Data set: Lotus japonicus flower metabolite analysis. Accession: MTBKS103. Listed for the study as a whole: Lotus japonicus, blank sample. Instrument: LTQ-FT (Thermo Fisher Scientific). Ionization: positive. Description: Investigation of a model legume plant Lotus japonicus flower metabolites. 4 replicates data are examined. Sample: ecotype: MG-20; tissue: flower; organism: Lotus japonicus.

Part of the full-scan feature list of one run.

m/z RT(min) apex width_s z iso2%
406.102 13.02 2.6e3 4 - -
1022.002 13.07 2.9e3 29 - -
537.142 13.09 3.4e3 20 - -
436.342 13.13 4.5e3 39 1 -
252.216 13.13 2.7e3 8 - -
532.187 13.17 1.2e4 14 - -
391.284 13.19 4.0e3 34 - -
252.216 13.24 3.4e3 6 - -
704.224 13.26 1.7e4 25 1 -
295.267 13.26 3.3e3 15 - -
534.203 13.29 3.4e3 16 - -
709.179 13.29 3.1e3 21 - -
224.185 13.29 2.5e3 13 - -
268.138 13.31 3.7e3 4 - -
266.232 13.34 1.0e4 81 - -
665.122 13.34 5.4e3 22 - -
273.094 13.40 2.9e3 18 - -
268.138 13.42 6.9e3 9 - -
362.086 13.42 5.1e3 8 - -
296.170 13.45 3.2e3 10 - -
432.186 13.47 1.4e4 7 1 -
314.091 13.47 1.3e4 21 2 -
525.215 13.47 8.4e3 15 - -
275.110 13.47 8.2e3 5 - -
868.270 13.47 4.9e3 8 - -
523.200 13.47 3.3e3 15 - -
649.157 13.49 1.0e4 11 1 -
270.152 13.49 4.6e3 10 - -
432.179 13.49 2.3e3 6 - -
527.231 13.50 1.1e4 7 - -
440.151 13.50 8.2e3 7 2 -
1121.997 13.50 3.5e3 44 - -
698.250 13.50 3.1e3 8 - -
610.184 13.50 2.5e3 13 - -
249.205 13.52 1.3e4 11 1 -
275.110 13.52 8.0e3 5 - -
627.185 13.52 3.6e3 19 - -
314.087 13.52 3.6e3 18 - -
253.127 13.52 2.9e3 6 - -
637.189 13.54 5.3e3 6 - -
525.112 13.64 4.7e3 6 - -
1022.003 13.64 2.5e3 10 - -
263.123 13.66 4.6e3 6 - -
252.216 13.67 3.3e3 13 - -
685.159 13.67 2.9e3 5 - -
224.185 13.67 2.3e3 22 - -
669.185 13.69 1.8e4 20 1 -
847.202 13.69 4.3e3 8 - -
295.267 13.69 3.9e3 10 - -
415.156 13.69 3.4e3 17 - -
420.111 13.69 3.1e3 9 - -
796.272 13.73 2.4e3 10 - -
787.211 13.84 2.7e3 16 - -
782.256 13.86 1.4e4 17 1 8
388.196 13.88 8.3e3 12 - -
268.139 13.88 5.4e3 32 - -
386.290 13.88 3.8e3 11 - -
391.284 13.90 4.2e3 31 - -
528.368 13.90 3.3e3 8 - -
224.185 13.91 2.3e3 10 - -
402.160 13.93 4.6e3 17 - -
372.150 13.93 3.7e3 17 - -
271.187 13.93 2.4e3 28 - -
786.303 13.95 4.3e3 6 - -
687.174 13.96 4.0e3 15 - -
649.218 13.98 1.6e4 13 1 -
1314.458 13.98 8.1e3 7 - -
268.137 13.98 3.0e3 8 - -
693.182 13.98 3.0e3 7 - -
733.171 14.00 3.5e3 16 - -
687.165 14.00 2.9e3 16 - -
249.205 14.03 1.1e4 70 - -
694.276 14.03 3.8e3 14 - -
1321.984 14.03 2.5e3 12 - -
224.185 14.05 2.5e3 26 - -
937.271 14.05 2.3e3 8 - -
1319.412 14.08 4.1e3 8 - -
619.153 14.10 8.6e3 7 - -
673.205 14.10 2.9e3 7 - -
914.297 14.11 9.9e3 9 1 -
518.209 14.11 7.8e3 10 - -
954.261 14.11 5.5e3 7 - -
295.267 14.11 3.4e3 22 - -
252.216 14.13 6.0e3 26 - -
266.230 14.13 2.9e3 22 - -
268.138 14.15 5.6e3 5 - -
1021.999 14.15 2.5e3 24 - -
496.123 14.18 2.7e3 12 - -
798.287 14.21 5.2e3 12 - -
249.207 14.21 4.7e3 3 - -
930.329 14.23 3.4e3 12 - -
252.216 14.27 3.4e3 6 - -
273.094 14.29 4.1e3 19 - -
267.235 14.29 2.7e3 13 - -
523.200 14.30 6.7e3 18 - -
268.138 14.32 8.4e3 23 - -
680.224 14.32 4.4e3 13 - -
252.216 14.34 3.9e3 13 - -
1221.991 14.36 3.2e3 34 - -
275.108 14.39 2.7e3 13 - -
372.150 14.42 4.5e3 17 - -
505.249 14.48 1.2e4 5 - -
589.201 14.48 8.0e3 7 - -
522.276 14.48 5.2e3 7 - -
337.080 14.48 4.8e3 10 - -
298.185 14.48 4.6e3 7 - -
527.220 14.48 3.4e3 7 - -
291.084 14.48 2.3e3 6 - -
525.215 14.49 1.4e4 11 - -
275.110 14.49 1.2e4 9 - -
270.152 14.49 8.4e3 7 1 -
253.128 14.49 4.6e3 7 - -
796.272 14.49 2.6e3 13 - -
520.260 14.51 3.7e3 8 - -
273.094 14.51 3.4e3 14 - -
296.170 14.54 2.7e3 28 - -
252.216 14.56 3.6e3 8 - -
252.216 14.65 4.2e3 18 - -
295.267 14.69 3.1e3 19 - -
321.598 14.69 2.7e3 5 - -
401.239 14.72 1.9e4 9 - -
679.137 14.72 1.2e4 12 - -
321.600 14.72 1.0e4 14 - -
664.176 14.72 5.0e3 10 - -
401.233 14.72 2.8e3 9 - -
446.151 14.74 5.0e3 10 - -
321.095 14.79 1.1e4 9 - -
1281.375 14.79 7.2e3 7 - -
685.155 14.79 3.9e3 12 - -
383.144 14.80 5.1e3 9 - -
1121.997 14.80 3.2e3 16 - -
644.698 14.82 7.8e3 9 - -
598.215 14.83 8.7e3 6 2 -
669.185 14.85 1.8e4 10 - -
639.192 14.87 1.0e4 7 - -
362.075 14.87 9.0e3 4 - -
300.104 14.87 7.4e3 4 - -
572.266 14.88 1.9e4 8 - -
577.221 14.88 1.5e4 7 1 -
295.147 14.88 7.9e3 10 - -
252.216 14.88 3.5e3 6 - -
284.098 14.92 9.1e3 5 - -
300.105 14.92 7.8e3 9 - -
930.293 14.92 5.5e3 7 - -
391.284 14.95 4.4e3 93 - -
284.098 14.97 1.6e4 9 - -
1120.377 14.97 7.9e3 10 1 -
567.190 14.99 6.3e3 6 - -
295.267 15.00 2.5e3 6 - -
266.232 15.04 1.2e4 74 1 -
442.192 15.06 3.9e3 8 - -
252.216 15.09 3.5e3 18 - -
295.267 15.09 3.2e3 5 - -
224.185 15.11 3.5e3 4 - -
372.150 15.13 6.8e3 13 - -
899.202 15.13 5.5e3 19 - -
277.091 15.13 3.1e3 11 - -
1321.985 15.13 2.3e3 9 - -
295.267 15.14 3.4e3 8 - -
577.221 15.16 1.1e4 8 1 -
300.105 15.18 1.1e4 6 - -
639.192 15.18 5.0e3 6 - -
362.076 15.18 4.2e3 10 - -
550.210 15.18 3.4e3 7 - -
224.185 15.19 2.7e3 5 - -
572.266 15.21 6.9e3 8 - -
900.205 15.23 3.1e3 19 - -
268.139 15.26 2.7e3 11 - -
480.171 15.28 4.1e3 8 - -
567.196 15.36 2.5e3 11 - -
796.271 15.42 2.0e4 12 - -
271.187 15.42 2.5e3 12 - -
294.263 15.46 1.7e4 70 1 -
801.227 15.46 5.0e3 9 1 -
294.260 15.46 3.5e3 70 - -
249.205 15.48 1.2e4 55 - -
797.275 15.48 6.5e3 10 - -
252.216 15.48 3.6e3 24 - -
353.084 15.48 2.7e3 11 - -
348.129 15.52 1.3e4 11 - -
803.242 15.57 4.2e3 7 - -
332.065 15.59 4.5e3 5 - -
798.287 15.60 1.7e4 12 1 -
663.192 15.62 9.4e3 6 - -
293.170 15.62 7.3e3 5 - -
390.639 15.67 1.5e4 11 - -
533.175 15.67 6.2e3 7 - -
762.800 15.68 1.4e4 7 - -
1006.452 15.68 1.0e4 10 - -
761.273 15.68 6.7e3 10 - -
265.133 15.68 4.7e3 8 - -
270.092 15.70 9.0e3 15 - -
638.229 15.70 5.8e3 10 - -
769.284 15.71 1.0e4 10 - -
645.730 15.73 1.8e4 9 2 -
1006.956 15.73 1.1e4 8 - -
410.166 15.73 1.0e4 7 - -
517.190 15.75 1.5e4 12 - -
761.776 15.75 7.0e3 9 - -
522.178 15.76 1.9e4 11 - -
293.170 15.76 1.1e4 10 - -
265.142 15.76 1.1e4 7 - -
595.143 15.76 6.4e3 15 - -
786.288 15.78 8.0e3 9 - -
294.263 15.78 7.6e3 5 - -
266.232 15.79 9.2e3 7 - -
293.170 15.81 7.8e3 4 - -
294.118 15.81 4.6e3 5 - -
647.158 15.86 3.9e3 9 - -
332.065 15.87 3.9e3 7 - -
295.149 15.89 4.3e3 5 - -
252.216 15.89 3.5e3 4 - -
533.234 15.89 2.7e3 5 - -
486.160 15.91 6.0e3 8 - -
436.342 15.93 4.7e3 35 - -
270.095 15.93 2.7e3 6 - -
286.128 15.94 1.0e4 9 - -
252.216 15.98 3.5e3 5 - -
538.127 16.02 1.2e4 12 1 -
294.263 16.15 1.7e4 64 1 -
266.232 16.19 1.1e4 83 - -
252.216 16.19 4.3e3 20 - -
295.267 16.28 2.8e3 7 - -
276.191 16.34 3.5e3 4 - -
271.187 16.34 3.0e3 22 - -
320.133 16.37 2.8e3 12 - -
483.242 16.43 1.1e4 8 1 -
231.132 16.43 2.8e3 14 - -
231.133 16.45 1.2e4 9 1 -
253.115 16.45 3.4e3 9 - -
276.191 16.46 8.9e3 11 - -
1321.986 16.48 3.1e3 12 - -
1221.991 16.48 2.8e3 61 - -
768.277 16.48 2.5e3 10 - -
249.205 16.50 1.2e4 71 - -
271.188 16.57 2.4e3 14 - -
295.267 16.59 4.1e3 19 - -
883.207 16.65 6.5e3 14 1 -
252.216 16.68 3.5e3 14 - -
398.075 16.70 4.2e3 10 - -
796.271 16.78 1.4e4 11 1 -
295.267 16.79 2.8e3 4 - -
801.226 16.83 2.9e3 11 - -
295.149 16.91 2.7e3 3 - -
439.192 16.93 1.1e4 9 1 -
444.148 16.93 3.1e3 8 - -
295.150 16.96 7.0e3 9 - -
224.185 16.98 3.3e3 5 - -
295.267 17.00 3.6e3 12 - -
224.185 17.05 2.9e3 22 - -
249.206 17.07 1.1e4 25 - -
374.108 17.09 5.0e3 8 - -
271.187 17.09 2.4e3 31 - -
267.235 17.13 2.5e3 6 - -
294.263 17.17 1.7e4 34 1 -
883.207 17.17 4.9e3 12 - -
279.152 17.27 1.4e4 5 - -
307.186 17.27 9.1e3 4 - -
675.189 17.27 4.3e3 8 - -
207.159 17.29 2.3e3 13 - -
540.264 17.30 8.1e3 6 - -
542.223 17.30 6.6e3 7 - -
346.081 17.30 6.0e3 12 - -
1022.002 17.30 2.4e3 38 - -
284.110 17.32 1.6e4 13 - -
611.139 17.32 1.1e4 10 - -
607.202 17.32 1.1e4 11 - -
889.287 17.32 6.4e3 8 - -
284.107 17.32 3.6e3 15 - -
266.232 17.39 1.3e4 15 - -
538.261 17.42 1.3e4 8 1 -
240.180 17.42 4.2e3 23 - -
543.216 17.44 2.0e4 7 1 -
605.186 17.44 6.6e3 7 - -
267.235 17.44 2.5e3 12 - -
277.136 17.45 1.6e4 7 - -
539.199 17.45 6.2e3 7 - -
668.750 17.45 5.2e3 8 - -
538.250 17.45 3.4e3 10 - -
283.097 17.47 3.1e3 7 - -
543.175 17.47 2.7e3 6 - -
439.192 17.49 1.2e4 10 - -
249.206 17.49 1.2e4 9 - -
344.065 17.49 4.9e3 13 - -
619.143 17.49 3.8e3 6 - -
279.086 17.49 3.4e3 7 - -
538.180 17.49 3.3e3 8 - -
252.217 17.49 3.0e3 9 - -
305.170 17.50 6.2e3 9 - -
671.159 17.50 5.5e3 9 - -
563.183 17.50 4.7e3 7 - -
279.159 17.50 2.4e3 17 - -
667.744 17.52 1.9e4 6 2 -
408.639 17.52 1.1e4 9 2 -
294.263 17.52 1.0e4 15 - -
282.092 17.54 5.3e3 14 - -
305.171 17.54 4.2e3 7 - -
444.147 17.54 3.5e3 9 - -
620.732 17.55 1.2e4 5 2 -
750.284 17.55 4.5e3 4 - -
427.207 17.57 6.1e3 3 - -
722.244 17.57 4.9e3 8 - -
491.179 17.59 1.4e4 7 2 -
587.245 17.60 6.8e3 9 - -
809.268 17.62 4.4e3 6 - -
444.165 17.62 4.1e3 7 - -
414.285 17.64 1.1e4 12 - -
609.244 17.64 8.9e3 4 2 -
283.098 17.64 3.7e3 7 - -
331.165 17.65 1.7e4 9 1 -
628.218 17.65 1.4e4 11 - -
793.297 17.65 8.9e3 9 - -
644.770 17.65 6.8e3 5 2 -
556.363 17.65 6.7e3 10 - -
774.825 17.65 5.0e3 4 - -
699.271 17.65 3.9e3 9 - -
331.161 17.65 3.0e3 12 - -
534.191 17.67 1.1e4 12 - -
360.201 17.67 7.4e3 10 - -
372.238 17.67 3.7e3 10 - -
550.163 17.69 3.6e3 8 - -
425.168 17.69 2.3e3 8 - -
485.213 17.72 1.8e4 13 1 -
634.213 17.72 8.2e3 8 - -
515.218 17.72 5.7e3 7 - -
509.144 17.72 5.5e3 14 - -
240.180 17.72 4.1e3 9 - -
342.116 17.74 9.7e3 14 - -
266.232 17.74 9.2e3 4 - -
497.176 17.75 4.1e3 9 - -
311.073 17.77 6.8e3 4 - -
490.191 17.79 4.0e3 9 - -
277.139 17.79 3.4e3 7 - -
311.073 17.80 1.3e4 6 - -
454.171 17.82 1.8e4 8 1 -
630.200 17.82 1.0e4 9 - -
266.232 17.82 8.9e3 14 - -
488.166 17.82 3.6e3 11 - -
337.159 17.82 2.6e3 10 - -
427.207 17.84 2.4e3 4 - -
289.091 17.85 1.6e4 9 - -
334.149 17.85 3.6e3 6 - -
436.342 17.85 2.8e3 25 - -
552.143 17.87 9.7e3 10 - -
289.089 17.87 3.6e3 9 - -
252.217 17.87 2.4e3 13 - -
240.180 17.89 4.7e3 10 - -
294.263 17.91 1.2e4 12 1 -
323.087 17.91 3.5e3 8 - -
342.139 17.93 3.2e3 13 - -
240.180 17.98 6.0e3 11 - -
295.267 18.00 2.6e3 12 - -
1121.997 18.02 2.8e3 22 - -
399.143 18.02 2.4e3 12 - -
250.209 18.05 3.4e3 5 - -
337.160 18.07 9.2e3 24 - -
441.208 18.07 8.0e3 8 - -
328.139 18.07 3.7e3 10 - -
365.192 18.09 7.1e3 19 - -
661.243 18.09 4.7e3 9 - -
284.109 18.09 3.4e3 6 - -
240.180 18.10 7.9e3 11 - -
1022.002 18.10 3.2e3 19 - -
249.205 18.12 1.2e4 20 - -
1221.990 18.12 3.0e3 30 - -
462.128 18.15 4.3e3 9 - -
589.260 18.17 7.1e3 8 - -
280.157 18.17 5.6e3 8 - -
252.216 18.17 2.7e3 12 - -
444.147 18.18 1.6e4 9 - -
439.184 18.18 1.1e4 8 1 -
700.313 18.18 7.7e3 5 - -
307.186 18.18 5.4e3 9 - -
545.231 18.20 1.4e4 7 - -
279.152 18.20 1.1e4 9 - -
284.110 18.20 9.9e3 10 - -
249.206 18.27 1.1e4 13 - -
305.168 18.28 1.2e4 10 - -
266.232 18.30 9.9e3 22 - -
539.195 18.33 1.2e4 5 - -
1162.387 18.33 1.2e4 7 - -
260.112 18.36 1.6e4 5 - -
536.305 18.36 1.0e4 6 - -
536.215 18.36 9.6e3 8 - -
278.140 18.38 1.2e4 13 - -
278.135 18.39 9.3e3 6 - -
1056.905 18.42 1.7e4 10 - -
536.268 18.42 1.0e4 10 - -
797.774 18.42 9.1e3 8 - -
925.906 18.44 1.8e4 7 - -
536.220 18.44 9.2e3 7 - -
277.128 18.44 7.6e3 14 - -
277.145 18.44 6.0e3 16 - -
277.131 18.45 7.8e3 14 - -
1057.405 18.47 1.9e4 10 - -
282.091 18.49 1.3e4 14 - -
278.135 18.51 6.8e3 4 - -
266.232 18.53 9.5e3 4 - -
603.171 18.54 2.0e4 9 - -
342.174 18.54 2.0e4 3 - -
